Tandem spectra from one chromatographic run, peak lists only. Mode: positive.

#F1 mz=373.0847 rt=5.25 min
#ProductMz	Abundance
217.0390	100
202.0164	80
156.0439	33
128.0489	26
218.0427	9
216.0323	8
356.0836	6
219.0375	6
158.0579	5
203.0191	5

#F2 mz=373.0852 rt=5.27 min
#ProductMz	Abundance
217.0391	100
202.0158	65
156.0436	35
128.0473	30
218.0436	13
216.0320	10
203.0179	9
158.0595	7
219.0382	6
356.0814	5
204.0118	5
146.0560	4

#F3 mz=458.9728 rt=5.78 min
#ProductMz	Abundance
458.9728	100
347.0553	12
304.0724	10
259.0752	5
348.0589	3
305.0737	2
260.0789	2
275.0695	2
319.0593	1
287.0686	1
149.0114	1
332.0654	1
303.0674	1

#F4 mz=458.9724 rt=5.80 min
#ProductMz	Abundance
458.9721	100
347.0551	16
304.0714	12
259.0743	10
287.0657	4
305.0748	4
348.0612	2
260.0830	2
303.0655	2
275.0602	2
332.0706	2
331.0583	2
319.0587	1

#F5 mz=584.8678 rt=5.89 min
#ProductMz	Abundance
584.8683	100
331.0596	19
472.9558	5
332.0615	4
429.9773	3
558.0201	3
457.9706	1
430.9667	1

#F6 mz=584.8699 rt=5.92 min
#ProductMz	Abundance
584.8693	100
331.0599	31
429.9669	7
558.0135	4
332.0689	3

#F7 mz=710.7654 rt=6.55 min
#ProductMz	Abundance
710.7652	100
456.9570	12
598.8478	7
555.8654	3
457.9582	2
599.8505	2
583.8600	1
570.8514	1
556.8719	1

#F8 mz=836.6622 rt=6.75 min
#ProductMz	Abundance
836.6622	100
582.8528	11
724.7438	3
583.8555	2
681.7593	1
725.7507	1

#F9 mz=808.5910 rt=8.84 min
#ProductMz	Abundance
184.0719	100
625.5173	25
146.9799	24
808.5792	23
749.5151	14
603.5356	9
750.5131	8
626.5161	7
86.0949	5

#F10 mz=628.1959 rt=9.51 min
#ProductMz	Abundance
355.0696	100
299.0607	40
223.0631	40
285.0088	37
356.0708	35
371.1002	24
357.0660	24
359.0269	22
225.0433	18
300.0627	16
281.0493	12
224.0625	11
360.0298	10
372.1019	9
301.0634	8
286.0108	7
429.0920	7
297.0790	7
341.0151	7
266.9948	7
73.0464	6
149.0434	5

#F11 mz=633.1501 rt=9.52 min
#ProductMz	Abundance
633.1483	100
357.0647	22
301.0613	15
223.0618	13
285.0084	13
361.0223	12
225.0495	9
299.0584	9
358.0670	8
355.0762	8
287.0029	8
359.0291	7
373.1065	6
372.1006	5
286.0110	5
631.4875	5
224.0664	5

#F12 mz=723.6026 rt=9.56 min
#ProductMz	Abundance
723.6015	100
306.2781	1

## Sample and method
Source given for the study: food metagenome
Acquired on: maXis
Preparation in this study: Standard ethanol extraction of food; C18 reversed-phase UHPLC; Bruker maXis Impact qTOF, positive polarity LC-MS/MS.
Material: cupcake, black frosting
Method: C18 UHPLC, positive mode, maXis Impact
Extract: ethanol
Data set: GFOP - Food - plate25 complex mixed
Keywords: GFOP, Food, complex
